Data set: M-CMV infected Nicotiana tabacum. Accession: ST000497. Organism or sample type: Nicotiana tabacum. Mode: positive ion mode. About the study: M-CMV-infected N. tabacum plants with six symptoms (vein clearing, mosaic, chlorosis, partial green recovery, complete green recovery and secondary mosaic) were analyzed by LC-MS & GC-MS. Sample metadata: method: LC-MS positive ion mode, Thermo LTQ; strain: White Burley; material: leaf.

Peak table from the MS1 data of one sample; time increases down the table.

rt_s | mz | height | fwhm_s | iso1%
183 | 321.2 | 1.0e4 | 3 | -
183 | 446.5 | 8.8e3 | 3 | -
183 | 383.3 | 8.6e3 | 2 | -
183 | 209.2 | 4.9e4 | 2 | -
183 | 497.4 | 1.5e4 | 3 | -
183 | 569.4 | 1.5e4 | 2 | -
183 | 225.2 | 1.4e4 | 3 | -
183 | 227.2 | 1.4e4 | 3 | -
183 | 92.1 | 1.3e4 | 12 | -
183 | 307.3 | 9.6e3 | 3 | -
183 | 592.4 | 9.6e3 | 3 | 48
183 | 483.3 | 8.9e3 | 4 | -
183 | 498.4 | 8.6e3 | 2 | -
184 | 496.4 | 2.2e4 | 3 | -
184 | 296.0 | 1.7e4 | 6 | -
184 | 130.1 | 1.3e4 | 33 | -
184 | 376.3 | 1.0e4 | 3 | -
184 | 138.1 | 2.9e4 | 2 | -
184 | 160.2 | 1.6e4 | 13 | -
184 | 122.1 | 1.4e4 | 49 | -
184 | 669.0 | 1.1e4 | 3 | 44
184 | 108.0 | 8.8e3 | 15 | -
185 | 736.2 | 4.4e4 | 2 | 18
185 | 256.3 | 4.3e4 | 2 | -
185 | 167.1 | 2.9e4 | 11 | -
185 | 145.1 | 2.2e4 | 10 | -
185 | 375.3 | 2.1e4 | 2 | -
185 | 257.3 | 1.4e4 | 3 | -
185 | 148.1 | 1.4e4 | 48 | -
185 | 743.4 | 1.2e4 | 4 | -
185 | 85.0 | 1.9e4 | 48 | -
185 | 768.6 | 1.6e4 | 2 | 74
185 | 736.7 | 1.2e4 | 3 | -
185 | 668.6 | 1.2e4 | 3 | -
186 | 427.0 | 9.9e3 | 4 | -
186 | 303.5 | 2.2e4 | 4 | -
186 | 482.3 | 9.7e3 | 3 | -
187 | 437.3 | 2.0e4 | 3 | -
187 | 282.2 | 1.1e4 | 3 | -
187 | 442.3 | 1.1e4 | 2 | -
187 | 284.3 | 9.3e3 | 4 | -
187 | 223.2 | 1.5e4 | 9 | -
187 | 80.2 | 1.1e4 | 8 | -
188 | 266.1 | 3.6e4 | 2 | -
188 | 347.2 | 2.0e4 | 3 | -
188 | 348.3 | 1.6e4 | 3 | -
188 | 418.2 | 3.3e4 | 2 | 31
188 | 346.3 | 3.2e4 | 2 | -
188 | 368.3 | 9.2e3 | 3 | -
189 | 238.2 | 1.8e4 | 2 | -
189 | 519.2 | 1.8e4 | 3 | -
189 | 489.3 | 1.7e4 | 3 | -
189 | 340.3 | 1.2e4 | 4 | -
189 | 411.4 | 1.1e4 | 2 | -
189 | 551.6 | 8.6e3 | 4 | -
189 | 257.2 | 2.5e4 | 2 | -
189 | 356.1 | 1.6e4 | 2 | -
190 | 476.4 | 4.4e4 | 2 | 30
190 | 390.2 | 1.5e4 | 3 | -
190 | 621.0 | 1.1e4 | 2 | -
190 | 345.4 | 1.1e4 | 4 | -
190 | 431.4 | 9.6e3 | 3 | -
190 | 323.3 | 9.0e3 | 5 | -
190 | 324.3 | 1.2e4 | 3 | -
191 | 371.3 | 2.1e4 | 2 | -
191 | 176.1 | 1.4e4 | 13 | -
191 | 405.3 | 2.7e4 | 2 | -
191 | 250.2 | 9.6e3 | 3 | -
192 | 105.9 | 5.0e4 | 36 | -
192 | 554.2 | 3.2e4 | 2 | 39
192 | 329.3 | 1.4e4 | 4 | -
192 | 462.9 | 1.2e4 | 3 | -
192 | 379.3 | 1.2e4 | 4 | -
192 | 685.6 | 2.0e4 | 2 | 44
192 | 308.8 | 1.0e4 | 4 | -
192 | 710.4 | 2.3e4 | 2 | -
192 | 432.2 | 1.5e4 | 2 | -
192 | 687.7 | 1.2e4 | 4 | -
193 | 517.1 | 1.8e4 | 3 | -
193 | 139.1 | 5.3e4 | 2 | -
193 | 538.2 | 2.4e4 | 2 | 44
193 | 347.4 | 1.5e4 | 3 | -
193 | 727.6 | 1.1e4 | 3 | 45
193 | 156.1 | 9.7e3 | 3 | -
193 | 452.2 | 9.6e3 | 2 | -
193 | 276.1 | 9.5e3 | 4 | -
194 | 434.2 | 2.9e4 | 4 | 37
194 | 348.3 | 2.6e4 | 2 | -
194 | 298.2 | 2.2e4 | 2 | -
194 | 630.7 | 1.8e4 | 3 | 42
194 | 439.3 | 1.7e4 | 6 | -
194 | 449.3 | 1.4e4 | 4 | -
194 | 484.2 | 1.4e4 | 3 | 51
194 | 945.5 | 1.3e4 | 3 | 37
194 | 448.6 | 1.3e4 | 3 | -
194 | 855.2 | 2.7e4 | 2 | 48
194 | 262.2 | 1.3e4 | 3 | -
194 | 511.4 | 9.1e3 | 3 | -
195 | 700.1 | 2.7e4 | 2 | 31
195 | 685.8 | 2.0e4 | 2 | 57
195 | 303.5 | 1.7e4 | 3 | -
195 | 426.1 | 1.1e4 | 2 | -
195 | 296.2 | 3.2e4 | 2 | -
195 | 214.1 | 2.1e4 | 2 | -
195 | 397.2 | 1.5e4 | 1 | 26
195 | 807.4 | 1.3e4 | 3 | -
195 | 295.3 | 2.6e4 | 2 | -
195 | 297.3 | 1.1e4 | 3 | -
195 | 467.1 | 1.0e4 | 3 | -
196 | 492.3 | 2.0e4 | 3 | 39
196 | 254.1 | 1.8e4 | 3 | -
196 | 489.4 | 1.5e4 | 3 | 51
196 | 365.3 | 1.3e4 | 3 | -
196 | 293.1 | 1.2e4 | 3 | -
196 | 519.2 | 1.2e4 | 7 | -
196 | 355.4 | 1.2e4 | 2 | -
196 | 405.3 | 9.8e3 | 5 | -
196 | 350.1 | 8.8e3 | 4 | -
196 | 491.5 | 8.7e3 | 3 | -
196 | 423.3 | 3.0e4 | 3 | 29
196 | 231.2 | 1.8e4 | 4 | -
196 | 350.4 | 1.2e4 | 4 | -
196 | 228.2 | 1.1e4 | 4 | -
196 | 277.2 | 8.7e3 | 6 | -
197 | 520.4 | 4.2e4 | 2 | 27
197 | 540.3 | 4.1e4 | 2 | 45
197 | 525.3 | 8.5e3 | 2 | -
197 | 240.1 | 4.8e4 | 2 | -
197 | 226.2 | 2.6e4 | 4 | -
197 | 545.4 | 1.0e4 | 2 | 57
197 | 481.2 | 9.6e3 | 3 | 36
198 | 159.1 | 5.0e4 | 2 | -
198 | 462.4 | 2.6e4 | 2 | 49
198 | 268.1 | 2.6e4 | 3 | -
198 | 404.2 | 1.2e4 | 3 | -
198 | 273.3 | 1.1e4 | 3 | -
198 | 346.3 | 1.0e4 | 6 | -
198 | 461.4 | 9.3e3 | 5 | -
198 | 459.2 | 9.2e3 | 4 | -
198 | 341.2 | 8.7e3 | 4 | -
198 | 438.1 | 1.8e4 | 2 | -
198 | 524.3 | 1.0e4 | 3 | -
198 | 361.3 | 1.1e4 | 3 | -
198 | 259.2 | 9.7e3 | 5 | -
199 | 257.2 | 9.3e3 | 6 | -
199 | 374.3 | 5.2e4 | 2 | 21
199 | 247.2 | 2.1e4 | 2 | -
199 | 256.3 | 1.7e4 | 2 | -
199 | 379.3 | 1.6e4 | 2 | -
199 | 390.5 | 1.5e4 | 3 | -
199 | 104.1 | 1.4e4 | 49 | -
199 | 222.2 | 1.3e4 | 10 | -
199 | 362.3 | 1.1e4 | 2 | -
199 | 855.3 | 9.5e3 | 4 | -
199 | 838.9 | 8.7e3 | 4 | -
200 | 286.4 | 1.6e4 | 3 | -
200 | 406.2 | 1.6e4 | 3 | -
200 | 294.3 | 1.1e4 | 2 | -
200 | 365.4 | 9.7e3 | 4 | -
200 | 337.9 | 5.2e4 | 3 | 29
200 | 663.3 | 2.7e4 | 2 | 32
200 | 623.2 | 1.4e4 | 2 | -
200 | 641.3 | 8.5e3 | 2 | -
201 | 233.5 | 2.5e4 | 3 | -
201 | 302.2 | 5.2e4 | 3 | -
201 | 726.4 | 3.6e4 | 2 | -
201 | 307.2 | 3.3e4 | 3 | -
201 | 710.5 | 3.3e4 | 2 | 50
201 | 105.2 | 2.8e4 | 9 | -
201 | 686.4 | 1.4e4 | 5 | -
201 | 314.2 | 8.6e3 | 6 | -
201 | 315.3 | 1.5e4 | 2 | -
201 | 223.1 | 1.3e4 | 18 | -
201 | 316.3 | 1.2e4 | 2 | -
201 | 100.1 | 1.0e4 | 38 | -
202 | 685.8 | 1.6e4 | 5 | -
202 | 255.3 | 1.5e4 | 3 | -
202 | 429.4 | 1.1e4 | 2 | -
202 | 215.2 | 3.3e4 | 2 | -
202 | 685.5 | 2.4e4 | 3 | -
202 | 129.1 | 2.2e4 | 16 | -
202 | 143.1 | 1.6e4 | 50 | -
202 | 520.3 | 1.3e4 | 3 | -
202 | 816.2 | 1.2e4 | 1 | -
203 | 564.5 | 3.6e4 | 2 | 27
203 | 268.1 | 2.9e4 | 2 | -
203 | 262.2 | 1.8e4 | 2 | -
203 | 379.3 | 1.1e4 | 2 | -
203 | 413.4 | 1.1e4 | 13 | -
203 | 263.2 | 1.0e4 | 3 | -
203 | 411.3 | 2.4e4 | 3 | -
203 | 229.1 | 1.9e4 | 3 | -
203 | 395.3 | 1.3e4 | 11 | -
203 | 340.1 | 1.2e4 | 3 | -
203 | 230.1 | 1.2e4 | 3 | -
203 | 445.1 | 1.1e4 | 4 | -
203 | 609.9 | 9.3e3 | 4 | 62
203 | 405.4 | 9.3e3 | 2 | -
203 | 435.4 | 8.9e3 | 5 | -
203 | 578.5 | 8.8e3 | 3 | -
